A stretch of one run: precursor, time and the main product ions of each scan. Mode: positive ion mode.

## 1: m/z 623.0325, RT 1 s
269.9376 [6%], 287.9469 [4%], 289.9437 [7%], 290.9274 [4%], 291.9411 [4%], 329.9589 [4%], 331.9514 [13%], 333.9479 [5%], 351.9593 [10%], 353.9537 [5%], 371.9674 [4%], 373.9699 [4%], 393.9688 [24%], 395.9683 [5%], 413.9767 [19%], 415.9712 [14%], 416.9599 [4%], 455.9855 [20%], 457.9810 [6%], 475.9929 [25%], 477.9889 [43%], 478.9880 [6%], 540.0052 [99%], 541.0053 [11%], 558.0159 [37%], 559.0222 [4%], 623.0330 [100%]

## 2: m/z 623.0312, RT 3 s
125.9921 [4%], 269.9359 [4%], 287.9451 [4%], 289.9408 [5%], 290.9256 [4%], 291.9383 [5%], 329.9554 [4%], 331.9484 [10%], 333.9529 [4%], 351.9599 [6%], 353.9581 [4%], 393.9712 [24%], 395.9567 [4%], 413.9782 [16%], 415.9743 [14%], 416.9662 [4%], 455.9879 [15%], 457.9847 [7%], 475.9928 [22%], 477.9884 [47%], 478.9829 [5%], 540.0048 [92%], 541.0098 [15%], 558.0177 [34%], 559.0201 [5%], 623.0313 [100%]

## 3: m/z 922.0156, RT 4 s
356.9525 [2%], 453.9522 [2%], 489.1712 [2%], 505.9306 [2%], 677.9606 [3%], 734.8511 [2%], 789.0805 [2%], 790.0013 [4%], 922.0169 [100%]

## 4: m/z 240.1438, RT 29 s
97.0037 [6%], 97.0271 [90%], 98.9740 [9%], 109.0261 [47%], 110.9757 [8%], 115.0412 [10%], 127.0381 [100%], 128.0447 [13%], 132.0800 [13%], 134.0866 [6%], 145.0503 [62%], 146.0515 [10%], 148.0752 [10%], 163.0777 [7%], 177.0093 [9%], 179.0832 [8%], 179.1209 [7%], 181.0959 [21%], 182.9992 [6%], 189.0035 [12%], 192.1583 [6%], 195.1141 [7%], 201.0059 [9%], 204.9998 [6%], 219.0127 [15%], 223.1041 [9%], 224.1056 [13%], 237.0273 [8%]

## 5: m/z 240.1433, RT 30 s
97.0272 [100%], 98.0326 [14%], 99.0453 [14%], 101.0215 [21%], 105.0748 [8%], 109.0291 [91%], 110.0275 [13%], 115.0410 [18%], 126.0572 [8%], 127.0115 [14%], 127.0395 [86%], 128.0405 [9%], 128.9870 [9%], 145.0265 [12%], 145.0493 [66%], 146.0985 [16%], 148.0762 [11%], 152.0349 [9%], 153.0011 [8%], 158.9972 [9%], 161.0156 [12%], 164.0560 [10%], 178.0792 [11%], 181.0943 [21%], 189.0097 [9%], 193.1225 [9%], 195.1120 [7%], 223.1086 [16%]

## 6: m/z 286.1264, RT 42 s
97.0258 [5%], 98.9635 [4%], 110.0358 [8%], 112.0471 [13%], 113.0450 [4%], 116.0637 [5%], 128.0491 [5%], 128.0688 [3%], 135.0292 [9%], 136.0180 [7%], 136.0626 [64%], 137.0655 [10%], 138.0154 [12%], 152.0564 [100%], 153.0421 [37%], 155.0856 [5%], 175.1195 [4%], 204.0319 [7%], 207.0554 [3%], 208.0292 [4%], 216.0314 [5%], 222.1139 [4%], 227.0991 [4%], 240.0765 [4%], 245.1020 [4%], 252.0546 [9%], 270.0735 [4%], 286.1278 [25%]

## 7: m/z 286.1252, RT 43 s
110.0610 [5%], 111.0593 [4%], 112.0496 [19%], 116.0753 [3%], 120.0137 [3%], 126.0206 [7%], 135.0340 [6%], 136.0629 [48%], 137.0621 [5%], 138.0274 [4%], 148.0467 [4%], 152.0025 [3%], 152.0238 [6%], 152.0579 [100%], 153.0395 [30%], 154.0909 [3%], 172.0283 [5%], 175.1133 [5%], 205.0301 [3%], 207.0585 [3%], 208.1066 [3%], 209.0886 [4%], 209.1308 [3%], 245.1018 [5%], 252.0585 [6%], 270.0589 [5%], 279.0371 [4%], 284.1549 [4%]

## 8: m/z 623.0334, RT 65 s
125.9915 [4%], 269.9347 [4%], 287.9460 [5%], 289.9433 [8%], 290.9287 [4%], 292.9259 [4%], 311.9470 [4%], 329.9554 [4%], 331.9531 [14%], 333.9540 [4%], 351.9583 [10%], 353.9557 [5%], 373.9641 [4%], 393.9703 [28%], 395.9721 [5%], 413.9741 [16%], 415.9695 [15%], 416.9623 [4%], 455.9860 [21%], 457.9775 [7%], 475.9917 [22%], 477.9881 [42%], 478.9888 [5%], 540.0063 [100%], 541.0079 [12%], 558.0175 [37%], 559.0212 [5%], 623.0291 [87%]

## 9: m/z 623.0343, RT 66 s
204.9767 [4%], 269.9365 [5%], 287.9480 [6%], 289.9400 [9%], 290.9287 [6%], 291.9416 [4%], 331.9562 [11%], 333.9474 [4%], 351.9569 [9%], 352.9447 [4%], 353.9557 [5%], 373.9648 [4%], 393.9709 [27%], 411.9785 [4%], 413.9792 [17%], 415.9739 [14%], 416.9598 [4%], 455.9875 [26%], 457.9800 [8%], 475.9923 [26%], 477.9878 [45%], 478.9788 [4%], 539.8955 [5%], 540.0064 [100%], 541.0025 [12%], 558.0159 [36%], 559.0203 [5%], 623.0311 [92%]

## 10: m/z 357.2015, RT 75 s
130.0550 [5%], 136.0593 [8%], 151.0831 [16%], 166.0619 [6%], 202.9559 [6%], 225.1014 [5%], 243.1373 [13%], 258.0267 [13%], 279.1712 [7%], 337.2005 [5%], 357.1971 [100%]

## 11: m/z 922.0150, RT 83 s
494.9599 [3%], 566.5261 [3%], 648.0093 [3%], 789.9924 [3%], 791.0049 [3%], 870.0097 [3%], 922.0143 [100%]

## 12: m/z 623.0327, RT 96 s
204.9744 [4%], 245.9381 [4%], 269.9369 [4%], 289.9453 [8%], 290.9270 [7%], 291.9415 [5%], 311.9474 [4%], 329.9595 [4%], 331.9539 [15%], 333.9497 [4%], 351.9595 [9%], 353.9553 [5%], 373.9630 [5%], 391.9650 [4%], 393.9691 [23%], 395.9654 [4%], 413.9763 [15%], 415.9705 [14%], 455.9864 [19%], 457.9793 [6%], 475.9911 [25%], 477.9877 [41%], 478.9859 [5%], 540.0048 [100%], 541.0081 [11%], 558.0175 [36%], 559.0263 [4%], 623.0319 [91%]

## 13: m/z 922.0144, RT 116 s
456.4824 [3%], 790.0204 [3%], 922.0174 [100%]

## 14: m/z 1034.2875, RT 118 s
135.0509 [6%], 245.0954 [5%], 413.1869 [10%], 413.2635 [100%], 414.2632 [32%], 455.2976 [6%], 643.9847 [6%]

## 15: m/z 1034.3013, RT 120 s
251.9958 [5%], 301.1400 [17%], 413.2661 [100%], 414.1827 [6%], 414.2134 [12%], 414.2667 [25%], 415.2796 [8%], 419.0086 [6%], 454.2678 [5%], 643.9579 [6%], 851.5459 [6%]

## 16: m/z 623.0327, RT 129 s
204.9740 [5%], 269.9350 [4%], 287.9494 [5%], 289.9427 [8%], 290.9243 [4%], 291.9410 [4%], 329.9551 [5%], 331.9516 [10%], 333.9496 [5%], 351.9587 [10%], 352.9454 [5%], 353.9543 [5%], 373.9573 [5%], 393.9709 [26%], 395.9647 [4%], 413.9811 [15%], 414.9595 [4%], 415.9697 [14%], 455.9883 [25%], 457.9876 [8%], 475.9930 [28%], 477.9905 [45%], 478.9921 [6%], 540.0059 [100%], 541.0099 [13%], 558.0125 [33%], 559.0148 [4%], 623.0331 [97%]

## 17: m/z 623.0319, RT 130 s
125.9892 [4%], 168.0011 [3%], 269.9321 [5%], 274.9313 [4%], 287.9438 [5%], 289.9439 [6%], 311.9516 [4%], 329.9591 [4%], 331.9526 [10%], 333.9427 [4%], 349.9674 [3%], 351.9590 [8%], 352.9481 [4%], 353.9562 [4%], 373.9661 [3%], 393.9688 [21%], 395.9630 [4%], 413.9762 [13%], 415.9697 [15%], 455.9864 [21%], 457.9867 [6%], 475.9929 [23%], 477.9885 [37%], 478.9754 [5%], 540.0071 [100%], 541.0086 [12%], 558.0167 [33%], 623.0299 [89%]

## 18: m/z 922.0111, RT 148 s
204.0519 [4%], 300.0504 [3%], 301.0716 [17%], 302.0934 [4%], 482.0513 [4%], 497.0155 [4%], 522.1057 [4%], 585.5737 [4%], 587.1724 [4%], 789.9955 [4%], 922.0172 [100%]

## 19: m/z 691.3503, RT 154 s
152.0437 [6%], 164.0571 [4%], 192.0517 [8%], 212.0960 [4%], 226.0170 [7%], 227.0487 [6%], 252.1164 [20%], 296.1107 [6%], 297.1127 [8%], 298.1115 [4%], 300.9554 [4%], 301.0007 [4%], 301.0725 [100%], 301.1462 [15%], 302.0650 [18%], 303.0618 [6%], 303.1447 [4%], 411.2625 [4%], 413.2061 [10%], 413.2706 [32%], 414.2676 [16%], 427.9870 [4%], 445.1922 [4%], 474.1220 [4%], 528.0274 [5%], 541.1894 [4%]

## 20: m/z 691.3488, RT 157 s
136.0691 [4%], 146.0740 [3%], 171.0152 [5%], 188.0047 [3%], 189.0079 [3%], 226.0184 [3%], 229.0596 [4%], 244.0857 [4%], 300.9322 [3%], 301.0714 [100%], 301.1373 [9%], 302.0694 [17%], 302.1477 [3%], 303.0256 [5%], 303.0744 [4%], 319.0880 [5%], 413.0566 [5%], 413.1596 [3%], 413.2665 [46%], 414.1345 [4%], 414.2716 [14%], 415.2731 [4%], 464.0126 [3%], 598.2921 [5%], 622.0300 [3%], 689.3176 [5%], 689.3586 [4%], 691.3535 [3%]

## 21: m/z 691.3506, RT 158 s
130.1003 [2%], 136.0542 [2%], 155.0826 [2%], 156.0840 [3%], 185.1026 [4%], 189.0163 [3%], 226.0110 [5%], 233.0833 [2%], 247.1464 [3%], 279.0939 [3%], 301.0114 [10%], 301.0716 [100%], 301.1366 [10%], 302.0703 [16%], 302.1430 [3%], 302.9876 [3%], 303.0716 [10%], 373.0741 [2%], 384.0228 [3%], 411.0117 [2%], 413.2089 [5%], 413.2620 [49%], 414.2593 [9%], 415.2684 [4%], 486.4246 [3%], 498.1913 [2%], 517.2430 [3%], 622.0349 [5%]

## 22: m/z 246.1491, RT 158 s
119.0061 [3%], 120.0863 [3%], 123.0088 [5%], 128.0464 [5%], 129.0968 [4%], 133.0559 [4%], 138.0608 [4%], 148.9606 [5%], 154.0750 [4%], 173.1055 [3%], 179.1012 [4%], 184.0771 [4%], 186.1351 [5%], 187.0951 [4%], 188.1416 [18%], 200.1498 [5%], 201.1554 [4%], 216.1018 [6%], 229.0061 [5%], 229.0527 [3%], 230.1109 [14%], 231.1224 [26%], 232.1334 [4%], 233.1445 [11%], 246.1458 [100%]

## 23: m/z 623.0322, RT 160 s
125.9881 [4%], 247.9375 [5%], 289.9380 [4%], 290.9232 [5%], 291.9340 [4%], 329.9572 [4%], 331.9537 [11%], 333.9487 [7%], 349.9701 [5%], 351.9565 [8%], 352.9474 [5%], 353.9555 [5%], 391.9752 [4%], 393.9706 [23%], 395.9554 [5%], 413.9763 [15%], 415.9714 [15%], 455.9838 [17%], 457.9874 [7%], 475.9935 [24%], 476.9955 [3%], 477.9901 [50%], 478.9928 [5%], 540.0060 [100%], 541.0099 [12%], 558.0179 [40%], 559.0225 [4%], 623.0311 [82%]

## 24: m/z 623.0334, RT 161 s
125.9907 [4%], 269.9360 [4%], 287.9482 [4%], 289.9439 [6%], 290.9255 [4%], 291.9391 [5%], 292.9190 [4%], 309.9462 [4%], 311.9455 [4%], 331.9494 [11%], 349.9624 [4%], 351.9588 [7%], 352.9435 [4%], 353.9445 [4%], 393.9697 [21%], 395.9675 [4%], 413.9726 [10%], 415.9683 [12%], 455.9882 [16%], 457.9897 [7%], 475.9955 [19%], 477.9880 [34%], 478.9890 [4%], 540.0064 [100%], 541.0046 [12%], 558.0170 [33%], 559.0237 [5%], 623.0313 [86%]

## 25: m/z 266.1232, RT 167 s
95.0318 [6%], 114.0924 [8%], 136.0560 [6%], 139.0745 [6%], 142.0815 [6%], 152.0268 [6%], 153.0310 [7%], 153.0798 [7%], 159.0974 [7%], 161.0456 [6%], 164.0526 [7%], 177.1044 [6%], 178.0437 [14%], 178.0730 [100%], 178.1088 [6%], 179.0804 [14%], 184.1047 [8%], 185.0959 [8%], 188.0939 [6%], 191.0382 [7%], 193.0732 [7%], 196.0572 [8%], 202.1611 [6%], 205.0771 [6%], 206.1039 [7%], 222.1359 [6%], 224.0797 [15%], 264.1465 [7%]

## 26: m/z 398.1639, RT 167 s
133.9715 [5%], 136.0610 [6%], 139.0817 [5%], 144.1049 [4%], 151.1030 [5%], 175.1190 [5%], 178.0712 [100%], 179.0688 [14%], 180.0645 [4%], 184.0641 [4%], 187.1028 [5%], 191.0798 [4%], 194.0836 [4%], 199.1101 [4%], 200.0399 [4%], 206.0700 [13%], 220.1182 [12%], 224.0773 [75%], 225.0826 [9%], 227.1102 [4%], 231.0027 [4%], 231.1143 [6%], 265.0928 [4%], 266.0768 [4%], 266.1224 [58%], 267.1311 [5%], 305.1512 [4%], 305.1870 [4%]

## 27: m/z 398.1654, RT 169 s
110.0701 [3%], 129.1099 [3%], 150.0451 [2%], 152.0572 [3%], 178.0718 [100%], 179.0661 [6%], 180.0714 [3%], 182.0845 [2%], 195.0742 [2%], 206.0652 [11%], 220.1124 [4%], 224.0216 [3%], 224.0783 [70%], 225.0824 [5%], 244.0930 [2%], 266.1281 [24%], 267.1271 [3%], 278.0944 [2%], 282.0781 [2%], 290.1617 [2%], 326.1463 [3%]

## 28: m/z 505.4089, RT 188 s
150.0269 [3%], 159.1203 [3%], 169.1342 [48%], 170.1358 [6%], 182.0851 [3%], 183.1497 [3%], 184.1095 [2%], 199.1503 [3%], 200.1768 [9%], 217.1624 [5%], 254.2228 [31%], 255.2274 [3%], 271.2527 [3%], 288.2361 [3%], 306.1365 [2%], 306.2413 [100%], 307.2442 [19%], 308.2479 [4%], 505.4095 [41%]

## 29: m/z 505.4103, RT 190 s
110.0639 [6%], 129.1008 [14%], 145.1018 [5%], 159.1117 [5%], 169.1310 [60%], 170.1312 [7%], 179.1148 [4%], 186.1092 [5%], 199.1552 [7%], 213.1192 [6%], 215.1251 [5%], 217.1315 [5%], 222.1004 [4%], 228.0788 [4%], 254.2246 [48%], 255.2161 [12%], 267.1597 [4%], 278.1342 [4%], 288.2297 [8%], 304.2292 [6%], 306.1333 [6%], 306.1667 [4%], 306.2404 [100%], 307.1107 [4%], 307.2455 [21%], 308.2380 [5%], 335.1883 [7%], 505.4061 [38%]

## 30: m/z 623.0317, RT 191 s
204.9720 [4%], 287.9487 [5%], 289.9448 [5%], 290.9245 [5%], 291.9389 [4%], 309.9523 [4%], 311.9455 [4%], 329.9602 [6%], 331.9522 [15%], 333.9508 [5%], 351.9540 [7%], 352.9438 [5%], 353.9533 [4%], 373.9626 [4%], 391.9665 [4%], 393.9711 [26%], 395.9600 [7%], 413.9745 [12%], 415.9727 [11%], 455.9894 [17%], 457.9827 [9%], 475.9928 [22%], 477.9905 [38%], 540.0073 [100%], 541.0114 [14%], 558.0160 [32%], 559.0232 [5%], 623.0316 [91%]

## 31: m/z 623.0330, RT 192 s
125.9886 [4%], 204.9727 [4%], 269.9361 [4%], 274.9303 [4%], 287.9475 [6%], 289.9439 [8%], 309.9530 [4%], 311.9463 [5%], 329.9565 [5%], 331.9533 [12%], 333.9432 [4%], 351.9616 [7%], 353.9537 [4%], 393.9712 [24%], 395.9665 [5%], 413.9751 [15%], 415.9706 [12%], 416.9630 [5%], 455.9876 [24%], 457.9746 [6%], 475.9884 [22%], 477.9909 [40%], 478.9897 [8%], 540.0054 [100%], 541.0083 [12%], 558.0170 [33%], 559.0211 [5%], 623.0319 [93%]

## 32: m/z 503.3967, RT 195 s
120.0838 [6%], 126.0955 [4%], 129.1055 [10%], 130.1070 [4%], 157.1089 [4%], 169.1337 [100%], 170.1304 [6%], 175.1229 [4%], 200.1110 [4%], 200.1750 [27%], 215.1450 [4%], 217.1004 [4%], 226.1554 [5%], 230.1435 [4%], 254.2191 [38%], 255.2159 [4%], 265.1143 [4%], 271.2420 [4%], 288.2328 [5%], 304.1694 [4%], 304.2229 [69%], 305.2243 [13%], 306.1947 [6%], 306.2404 [76%], 307.2486 [8%], 327.2579 [5%], 427.2406 [4%], 503.3972 [41%]

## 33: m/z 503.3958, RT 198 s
112.0835 [2%], 129.1052 [5%], 169.1324 [64%], 170.1312 [5%], 200.1762 [14%], 215.1418 [6%], 233.1586 [3%], 254.2210 [22%], 255.2223 [4%], 284.1403 [4%], 304.2257 [100%], 305.2290 [24%], 306.2424 [5%], 327.2736 [6%], 328.2784 [2%], 503.3948 [44%]

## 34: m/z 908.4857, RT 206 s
147.0797 [6%], 212.0742 [7%], 212.1023 [32%], 238.1172 [5%], 260.1401 [7%], 260.1679 [11%], 297.1577 [17%], 297.1858 [10%], 298.1959 [6%], 325.1781 [28%], 326.1497 [5%], 326.1938 [5%], 355.0687 [6%], 359.0161 [5%], 374.2005 [6%], 410.2419 [7%], 413.2497 [5%], 429.0770 [6%], 438.2438 [27%], 454.1963 [5%], 454.2319 [17%], 471.2533 [100%], 472.1596 [6%], 472.2513 [22%], 567.3140 [6%], 762.3305 [5%], 762.3917 [9%], 764.4245 [6%]

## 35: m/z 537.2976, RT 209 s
110.0579 [2%], 110.0719 [2%], 114.0880 [3%], 120.0821 [2%], 147.1160 [1%], 148.0023 [4%], 155.0869 [2%], 159.0956 [2%], 179.1313 [2%], 180.1406 [2%], 197.1155 [2%], 212.0977 [2%], 215.1387 [2%], 216.1374 [2%], 237.1359 [2%], 249.0897 [1%], 393.2498 [2%], 394.2760 [9%], 395.2390 [1%], 395.2751 [3%], 412.2173 [4%], 412.2833 [38%], 413.2838 [11%], 484.2734 [1%], 519.2921 [6%], 520.2874 [3%], 521.2973 [2%], 537.2975 [100%]

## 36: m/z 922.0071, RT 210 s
199.1090 [4%], 208.0648 [5%], 253.1674 [5%], 271.2054 [4%], 316.1418 [5%], 335.2362 [10%], 397.2183 [4%], 454.1990 [5%], 460.2676 [6%], 461.2654 [8%], 478.2755 [5%], 487.2126 [5%], 536.2914 [4%], 538.2514 [4%], 570.2471 [6%], 571.2195 [7%], 620.3505 [5%], 650.7329 [5%], 790.9929 [4%], 921.9980 [100%]

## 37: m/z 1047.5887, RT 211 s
126.0220 [10%], 335.2300 [41%], 336.2349 [9%], 378.1620 [9%], 450.2747 [9%], 451.2720 [15%], 460.1344 [6%], 460.2468 [85%], 461.2027 [11%], 461.2622 [25%], 462.2644 [68%], 463.2747 [22%], 464.2511 [10%], 478.2591 [100%], 479.2184 [10%], 479.2652 [17%], 480.2791 [69%], 481.2858 [14%], 482.2817 [8%], 496.2690 [53%], 497.2778 [12%], 498.2870 [34%], 499.2775 [13%], 514.2720 [47%], 515.2768 [14%], 532.3010 [10%], 533.3167 [9%], 577.2475 [6%]

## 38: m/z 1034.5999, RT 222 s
337.2512 [5%], 462.2657 [100%], 463.2692 [31%], 464.2675 [9%], 480.2762 [20%], 481.2795 [7%], 498.2863 [10%], 499.2904 [3%], 516.2964 [6%]

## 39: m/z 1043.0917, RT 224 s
337.2549 [4%], 460.2496 [8%], 462.2653 [100%], 463.2688 [24%], 464.2650 [10%], 478.2663 [16%], 479.2573 [3%], 480.2736 [30%], 481.2777 [9%], 482.2820 [4%], 496.2719 [10%], 498.2884 [32%], 499.3000 [8%], 500.2935 [4%], 514.2816 [18%], 515.2842 [3%], 516.2973 [37%], 517.2999 [11%], 518.2861 [3%], 520.2764 [7%], 521.2640 [3%], 532.2941 [15%], 533.2920 [3%], 538.2789 [87%], 539.2821 [25%], 540.2810 [11%], 1031.5944 [8%], 1032.5981 [6%]

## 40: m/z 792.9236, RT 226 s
171.1062 [3%], 208.0664 [4%], 337.2498 [12%], 338.2465 [4%], 355.2658 [3%], 380.1813 [5%], 462.2655 [100%], 463.2697 [30%], 464.2671 [16%], 480.2738 [25%], 481.2890 [7%], 484.2187 [6%], 484.2451 [10%], 498.2776 [10%], 500.1093 [4%], 500.2132 [27%], 502.2063 [3%], 502.2702 [6%], 516.2955 [5%], 518.2274 [9%], 520.2737 [13%], 521.2631 [4%], 522.2769 [4%], 538.2794 [38%], 539.2792 [7%], 540.2747 [5%], 554.2531 [6%], 560.2645 [4%]

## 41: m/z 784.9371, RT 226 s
148.0051 [4%], 184.0863 [3%], 319.2438 [3%], 337.2352 [10%], 338.2568 [6%], 462.1741 [5%], 462.2686 [100%], 463.2642 [21%], 464.2741 [13%], 465.2719 [4%], 480.2716 [21%], 481.2808 [10%], 484.2584 [15%], 486.2152 [5%], 498.2215 [3%], 498.2777 [8%], 501.2251 [4%], 502.2084 [4%], 502.2734 [12%], 516.2960 [6%], 520.2736 [23%], 521.2673 [6%], 538.2790 [59%], 539.1877 [4%], 539.2781 [24%], 540.2679 [4%], 554.2428 [18%], 555.2555 [7%]

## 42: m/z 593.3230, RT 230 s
104.1045 [23%], 125.0985 [5%], 126.0224 [8%], 129.1051 [8%], 146.9819 [10%], 147.1145 [5%], 184.0730 [18%], 235.1545 [5%], 246.1557 [5%], 409.1881 [8%], 409.2503 [33%], 410.2501 [13%], 450.2979 [9%], 468.2610 [9%], 468.3123 [17%], 469.2852 [9%], 533.1409 [10%], 533.2485 [100%], 534.2623 [16%], 535.2372 [5%], 536.2342 [10%], 554.2505 [57%], 555.2480 [12%], 570.2533 [8%], 572.2573 [33%], 573.2422 [9%], 575.2958 [11%], 593.3287 [100%]

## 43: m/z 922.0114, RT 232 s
123.1181 [3%], 155.0734 [3%], 175.0837 [4%], 184.0724 [5%], 227.1566 [3%], 234.0860 [3%], 309.1279 [3%], 316.1710 [3%], 409.2065 [9%], 414.2730 [3%], 462.2588 [8%], 478.2634 [4%], 480.2487 [3%], 480.2996 [6%], 502.2556 [4%], 504.2281 [3%], 538.2823 [4%], 539.2727 [3%], 554.2489 [7%], 555.2366 [4%], 560.2644 [3%], 575.2604 [3%], 677.9939 [5%], 687.2441 [3%], 709.3124 [3%], 837.9249 [3%], 903.3530 [3%], 922.0157 [100%]

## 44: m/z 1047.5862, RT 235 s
335.2353 [15%], 353.2461 [5%], 378.1701 [4%], 411.2516 [6%], 460.2492 [44%], 461.2568 [14%], 462.2639 [25%], 463.2650 [7%], 478.2603 [100%], 479.2626 [35%], 480.2740 [18%], 481.2661 [5%], 496.2726 [67%], 497.2747 [23%], 498.2766 [10%], 514.2828 [49%], 515.2881 [19%], 516.2855 [7%], 532.2909 [36%], 533.2986 [13%], 534.2432 [4%], 534.2964 [4%], 536.2650 [68%], 537.2670 [15%], 538.2715 [9%], 554.2607 [5%], 558.2472 [4%], 1027.5801 [4%]

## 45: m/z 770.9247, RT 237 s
317.2256 [2%], 335.2365 [20%], 336.2384 [5%], 353.2479 [7%], 371.2580 [2%], 378.1710 [3%], 460.2505 [29%], 461.2534 [9%], 462.2603 [6%], 478.2600 [56%], 479.2654 [17%], 480.2676 [6%], 496.2713 [100%], 497.2747 [29%], 498.2757 [10%], 499.2775 [2%], 514.2822 [50%], 515.2864 [15%], 516.2845 [5%]

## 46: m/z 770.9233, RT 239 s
126.0215 [3%], 317.2261 [2%], 335.2357 [18%], 336.2399 [5%], 337.2463 [4%], 353.2467 [9%], 354.2544 [2%], 371.2573 [3%], 460.2518 [29%], 461.2552 [9%], 462.2654 [30%], 463.2704 [8%], 464.2638 [2%], 478.2614 [52%], 479.2652 [16%], 480.2755 [18%], 481.2782 [5%], 496.2719 [100%], 497.2751 [26%], 498.2768 [11%], 499.2769 [3%], 514.2817 [49%], 515.2855 [13%], 516.2845 [5%]

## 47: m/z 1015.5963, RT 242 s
126.0219 [2%], 335.2361 [5%], 337.2512 [14%], 338.2560 [4%], 460.2516 [11%], 461.2548 [3%], 462.2657 [100%], 463.2693 [32%], 464.2779 [31%], 465.2833 [9%], 466.2770 [2%], 476.2470 [4%], 478.2604 [18%], 479.2639 [5%], 480.2762 [52%], 481.2798 [15%], 482.2804 [6%], 494.2559 [3%], 496.2722 [8%], 497.2734 [2%], 498.2869 [30%], 499.2906 [9%], 500.2906 [3%], 514.2824 [6%], 516.2951 [12%], 517.3011 [4%], 522.2869 [2%], 538.2811 [3%]

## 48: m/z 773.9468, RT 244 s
319.2405 [3%], 337.2513 [16%], 338.2550 [4%], 462.2657 [100%], 463.2688 [28%], 464.2681 [9%], 480.2759 [40%], 481.2797 [12%], 482.2784 [4%], 498.2865 [26%], 499.2892 [8%], 500.2868 [2%], 516.2976 [9%], 517.3016 [3%]

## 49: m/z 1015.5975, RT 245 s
126.0218 [2%], 319.2385 [2%], 337.2520 [18%], 338.2517 [4%], 462.2657 [100%], 463.2684 [31%], 464.2714 [13%], 480.2773 [39%], 481.2773 [10%], 482.2785 [3%], 498.2863 [20%], 499.2928 [6%], 500.2867 [2%], 516.2977 [7%]

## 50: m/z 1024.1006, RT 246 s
337.2542 [6%], 462.2669 [93%], 463.2674 [27%], 464.2677 [9%], 465.2543 [2%], 480.2774 [87%], 481.2816 [25%], 482.2834 [7%], 494.2532 [3%], 498.1352 [2%], 498.2868 [100%], 499.2903 [29%], 500.2906 [8%], 501.3019 [2%], 516.1833 [2%], 516.2975 [63%], 517.3011 [19%], 518.2974 [5%], 1013.5790 [2%], 1015.4738 [2%], 1015.5881 [13%], 1016.6004 [7%], 1017.5904 [3%], 1017.6155 [3%]

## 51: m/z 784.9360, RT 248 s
227.1412 [3%], 319.2419 [3%], 337.2520 [15%], 338.2545 [6%], 395.2565 [6%], 413.2584 [6%], 414.2616 [2%], 462.2666 [96%], 463.2684 [33%], 464.2695 [8%], 480.2759 [41%], 481.2826 [12%], 482.2665 [2%], 484.2418 [3%], 498.2832 [18%], 499.2886 [7%], 500.2920 [2%], 502.2562 [10%], 503.2643 [3%], 516.2990 [6%], 517.2969 [3%], 520.2713 [22%], 521.2707 [9%], 538.2801 [100%], 539.2834 [34%], 540.2761 [8%], 541.2821 [3%]

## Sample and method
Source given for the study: animalia
Acquired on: maXis
Preparation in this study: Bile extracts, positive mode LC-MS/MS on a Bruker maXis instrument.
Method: positive mode LC-MS/MS, maXis
Material: bile
Study: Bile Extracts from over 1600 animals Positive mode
